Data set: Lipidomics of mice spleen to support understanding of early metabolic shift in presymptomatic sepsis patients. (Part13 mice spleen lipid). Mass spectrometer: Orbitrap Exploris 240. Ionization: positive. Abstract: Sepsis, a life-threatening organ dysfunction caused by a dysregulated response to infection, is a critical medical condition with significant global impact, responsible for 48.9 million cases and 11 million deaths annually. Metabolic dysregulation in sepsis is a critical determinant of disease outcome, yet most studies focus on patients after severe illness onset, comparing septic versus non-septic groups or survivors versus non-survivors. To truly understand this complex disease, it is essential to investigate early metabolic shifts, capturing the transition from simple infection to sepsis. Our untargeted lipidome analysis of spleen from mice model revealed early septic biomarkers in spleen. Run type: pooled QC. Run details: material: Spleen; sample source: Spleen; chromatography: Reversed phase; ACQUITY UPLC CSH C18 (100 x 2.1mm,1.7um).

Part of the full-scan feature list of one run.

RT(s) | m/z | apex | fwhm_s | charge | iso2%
730 | 1010.250 | 8.5e5 | 10 | - | -
730 | 1071.220 | 7.4e5 | 8 | - | -
730 | 964.301 | 6.8e5 | 13 | 1 | -
730 | 1070.218 | 5.8e5 | 3 | - | -
731 | 784.582 | 6.5e5 | 12 | 1 | -
731 | 1010.166 | 9.2e5 | 16 | 1 | 33
731 | 776.231 | 8.3e5 | 77 | - | -
732 | 1049.203 | 2.5e6 | 14 | 1 | -
732 | 1104.263 | 1.6e6 | 13 | 1 | -
732 | 1086.249 | 1.2e6 | 12 | 1 | 94
733 | 1072.234 | 3.8e6 | 12 | 1 | 101
734 | 1048.201 | 5.5e6 | 13 | - | -
734 | 1100.266 | 4.1e6 | 14 | 1 | 99
735 | 1089.248 | 7.0e5 | 12 | 1 | -
736 | 1199.220 | 4.9e5 | 15 | - | -
737 | 740.266 | 2.8e6 | 10 | 1 | 52
737 | 1148.309 | 8.8e5 | 13 | 1 | -
737 | 1134.254 | 5.0e6 | 12 | 1 | 109
737 | 744.261 | 5.8e5 | 18 | - | -
737 | 1176.292 | 5.7e5 | 12 | 1 | 95
737 | 1156.184 | 5.4e5 | 10 | 1 | 79
739 | 610.221 | 3.3e6 | 13 | 1 | 43
739 | 1162.285 | 2.0e6 | 11 | 1 | 100
739 | 1190.316 | 1.8e6 | 13 | 1 | -
739 | 1222.250 | 5.0e5 | 14 | 1 | 97
740 | 622.221 | 7.8e5 | 10 | 1 | -
741 | 1193.316 | 1.3e6 | 13 | 1 | -
745 | 834.259 | 2.0e6 | 14 | 1 | 69
748 | 1011.327 | 1.5e6 | 12 | 1 | 49
749 | 672.260 | 6.3e5 | 10 | - | -
750 | 1010.326 | 1.4e6 | 10 | - | -
750 | 941.284 | 1.7e6 | 10 | 1 | -
750 | 728.558 | 1.1e6 | 12 | 1 | -
751 | 938.285 | 3.5e6 | 10 | 1 | 70
751 | 1066.138 | 7.5e5 | 10 | - | -
752 | 1073.239 | 1.9e6 | 14 | - | -
752 | 1028.176 | 6.4e5 | 12 | - | -
752 | 1014.324 | 5.8e5 | 9 | - | -
752 | 1051.158 | 5.6e5 | 11 | - | -
752 | 832.241 | 5.6e5 | 13 | 1 | -
752 | 908.306 | 5.5e5 | 11 | 1 | -
752 | 815.213 | 3.4e6 | 11 | - | -
752 | 355.070 | 2.7e6 | 12 | - | -
752 | 1029.177 | 7.8e5 | 12 | - | -
752 | 300.062 | 6.1e5 | 8 | - | -
752 | 357.067 | 6.0e5 | 8 | - | -
752 | 223.328 | 5.9e5 | 11 | - | -
752 | 415.037 | 5.9e5 | 12 | - | -
753 | 934.346 | 4.5e6 | 11 | 1 | 82
753 | 915.230 | 1.7e6 | 12 | - | -
753 | 1086.247 | 1.0e6 | 10 | 1 | -
753 | 894.147 | 9.4e5 | 12 | - | -
753 | 833.652 | 7.9e5 | 9 | - | -
753 | 943.303 | 7.7e5 | 7 | 1 | -
753 | 878.277 | 6.0e5 | 12 | - | -
753 | 1068.128 | 5.7e5 | 8 | - | -
753 | 281.051 | 5.5e5 | 12 | - | -
754 | 1100.266 | 5.0e6 | 10 | 1 | 102
754 | 1072.235 | 2.2e6 | 13 | - | -
754 | 1074.232 | 1.9e6 | 12 | 1 | 34
754 | 894.389 | 1.7e6 | 10 | - | -
754 | 919.309 | 1.5e6 | 13 | - | -
754 | 268.978 | 1.3e6 | 12 | - | -
754 | 906.314 | 9.4e5 | 13 | 1 | -
754 | 429.089 | 6.4e5 | 11 | - | -
754 | 1065.134 | 6.4e5 | 11 | - | -
754 | 634.542 | 4.9e5 | 12 | - | -
754 | 223.577 | 4.8e5 | 12 | - | -
754 | 596.223 | 4.7e5 | 149 | - | -
754 | 816.215 | 3.0e6 | 10 | 1 | 46
754 | 299.062 | 2.3e6 | 12 | - | -
754 | 359.028 | 1.8e6 | 11 | 1 | -
754 | 933.324 | 1.7e6 | 11 | - | -
754 | 285.010 | 1.1e6 | 11 | - | -
754 | 894.445 | 9.6e5 | 10 | - | -
754 | 223.078 | 7.6e5 | 12 | - | -
754 | 1030.172 | 6.1e5 | 12 | - | -
754 | 301.059 | 4.8e5 | 8 | - | -
755 | 202.078 | 6.9e6 | 14 | 1 | -
755 | 754.574 | 2.5e6 | 11 | 1 | -
755 | 445.120 | 9.9e5 | 17 | - | -
755 | 224.128 | 9.4e5 | 149 | - | -
755 | 356.070 | 9.3e5 | 11 | - | -
755 | 916.229 | 7.6e5 | 14 | 1 | -
755 | 777.233 | 7.0e5 | 78 | - | -
755 | 918.311 | 6.4e5 | 11 | - | -
755 | 810.598 | 5.8e5 | 25 | - | -
756 | 785.654 | 1.1e6 | 14 | - | -
756 | 203.086 | 1.4e6 | 12 | - | -
756 | 1067.134 | 7.3e5 | 8 | - | -
756 | 308.026 | 7.1e5 | 8 | - | -
757 | 225.043 | 5.9e5 | 14 | - | -
758 | 877.274 | 5.8e5 | 10 | - | -
759 | 913.233 | 4.3e6 | 14 | 1 | -
759 | 937.271 | 7.7e5 | 11 | - | -
760 | 964.301 | 5.7e6 | 11 | 1 | 81
760 | 780.589 | 5.3e5 | 16 | - | -
761 | 778.231 | 5.6e5 | 81 | - | -
762 | 936.271 | 8.4e5 | 9 | - | -
763 | 991.239 | 5.3e5 | 14 | - | -
764 | 1010.167 | 6.7e5 | 12 | - | -
765 | 990.188 | 1.7e6 | 11 | - | -
765 | 989.184 | 1.4e6 | 10 | - | -
765 | 1018.266 | 8.1e5 | 12 | - | -
766 | 1015.267 | 7.3e6 | 13 | - | -
767 | 1026.283 | 5.9e6 | 13 | - | -
767 | 1028.282 | 5.0e6 | 14 | - | -
767 | 1007.165 | 3.5e6 | 12 | 1 | -
767 | 991.183 | 2.2e6 | 12 | 1 | 42
767 | 821.278 | 2.4e6 | 11 | 1 | 21
767 | 744.194 | 2.1e6 | 11 | 1 | -
767 | 1031.280 | 9.3e5 | 11 | - | -
768 | 741.195 | 7.2e6 | 12 | 1 | 58
768 | 989.240 | 6.8e6 | 16 | 1 | -
769 | 1016.266 | 4.3e6 | 14 | 1 | -
769 | 1011.252 | 1.4e6 | 12 | - | -
769 | 1025.264 | 4.7e5 | 16 | - | -
770 | 796.585 | 6.7e6 | 12 | 1 | 16
770 | 1010.253 | 1.0e6 | 13 | - | -
770 | 846.310 | 7.5e5 | 10 | 1 | 65
770 | 949.198 | 6.1e5 | 12 | 1 | 84
775 | 668.263 | 1.4e6 | 11 | - | -
777 | 669.264 | 7.9e5 | 12 | 1 | -
778 | 548.540 | 5.0e5 | 11 | 1 | -
779 | 566.551 | 8.2e5 | 11 | 1 | 13
781 | 838.633 | 8.5e5 | 15 | 1 | -
782 | 864.648 | 1.0e6 | 17 | 1 | 24
783 | 1026.283 | 5.9e6 | 8 | 1 | 87
783 | 1005.166 | 5.1e6 | 8 | 1 | 84
783 | 991.186 | 4.0e6 | 7 | 1 | 38
783 | 990.191 | 3.9e6 | 7 | - | -
783 | 967.211 | 2.9e6 | 8 | - | -
783 | 989.187 | 2.9e6 | 7 | - | -
783 | 1011.326 | 1.2e6 | 14 | 1 | 43
783 | 877.160 | 1.1e6 | 7 | 1 | 91
784 | 968.210 | 3.3e6 | 8 | - | -
784 | 970.208 | 2.1e6 | 8 | 1 | 27
784 | 1010.325 | 1.2e6 | 14 | - | -
784 | 814.632 | 2.9e6 | 11 | 1 | 15
784 | 1150.308 | 1.3e6 | 8 | 1 | -
784 | 1065.133 | 8.9e5 | 6 | 1 | 93
784 | 1028.183 | 6.8e5 | 7 | 1 | 63
784 | 891.210 | 5.8e5 | 6 | - | -
785 | 1086.249 | 1.8e6 | 8 | 1 | 85
785 | 1148.310 | 1.1e6 | 7 | 1 | -
785 | 1090.247 | 6.5e5 | 7 | 1 | -
785 | 1052.153 | 6.2e5 | 8 | 1 | -
785 | 1106.174 | 4.9e5 | 5 | 1 | -
786 | 1072.235 | 3.8e6 | 6 | 1 | 85
786 | 892.215 | 5.4e5 | 5 | 1 | 55
786 | 708.512 | 7.3e5 | 6 | 1 | -
786 | 1042.227 | 7.0e5 | 5 | 1 | -
786 | 723.534 | 5.1e5 | 5 | - | -
786 | 1161.230 | 4.6e5 | 6 | - | -
787 | 1118.223 | 1.9e6 | 6 | 1 | 81
787 | 615.496 | 1.8e6 | 4 | 1 | -
787 | 1162.291 | 1.8e6 | 5 | 1 | -
787 | 1178.298 | 1.5e6 | 3 | 1 | 43
787 | 684.204 | 1.2e6 | 5 | 1 | -
787 | 1117.227 | 8.4e5 | 3 | - | -
787 | 1156.185 | 5.5e5 | 5 | 1 | -
787 | 1283.215 | 5.4e5 | 5 | 1 | -
787 | 750.554 | 5.3e5 | 5 | - | -
787 | 468.390 | 5.1e5 | 5 | - | -
787 | 1116.322 | 5.1e5 | 3 | - | -
787 | 928.268 | 5.0e5 | 7 | - | -
788 | 834.257 | 5.3e6 | 4 | 1 | 60
788 | 610.541 | 4.5e6 | 5 | 1 | 8
788 | 1193.315 | 3.2e6 | 5 | 1 | 34
788 | 1254.189 | 3.1e6 | 5 | 1 | -
788 | 1058.257 | 2.8e6 | 6 | - | -
788 | 1176.295 | 1.4e6 | 5 | - | -
788 | 1222.326 | 1.3e6 | 3 | 1 | -
788 | 954.263 | 1.3e6 | 3 | - | -
788 | 631.470 | 8.9e5 | 4 | 1 | -
788 | 1226.322 | 8.3e5 | 4 | 1 | -
788 | 664.457 | 6.3e5 | 7 | - | -
788 | 1190.316 | 4.3e6 | 9 | - | -
788 | 651.145 | 4.2e6 | 3 | - | -
788 | 652.146 | 2.9e6 | 3 | - | -
788 | 1310.250 | 2.7e6 | 4 | 1 | -
788 | 802.284 | 1.8e6 | 3 | - | -
788 | 966.317 | 1.5e6 | 7 | 1 | -
788 | 797.181 | 1.4e6 | 3 | - | -
788 | 870.310 | 1.3e6 | 3 | - | -
788 | 1200.221 | 9.9e5 | 3 | - | -
788 | 654.144 | 9.4e5 | 3 | - | -
788 | 1236.261 | 6.9e5 | 3 | - | -
788 | 526.431 | 4.8e5 | 6 | - | -
789 | 1105.265 | 1.3e6 | 8 | - | -
789 | 778.576 | 1.3e6 | 3 | - | -
789 | 1062.254 | 1.2e6 | 6 | - | -
790 | 1254.283 | 3.8e6 | 3 | - | -
790 | 446.120 | 2.9e6 | 3 | - | -
791 | 445.120 | 4.2e6 | 5 | - | -
791 | 1057.286 | 4.1e6 | 5 | - | -
791 | 1075.111 | 3.9e6 | 6 | - | -
791 | 268.332 | 3.6e6 | 5 | - | -
791 | 268.572 | 3.0e6 | 5 | - | -
791 | 281.051 | 2.8e6 | 5 | - | -
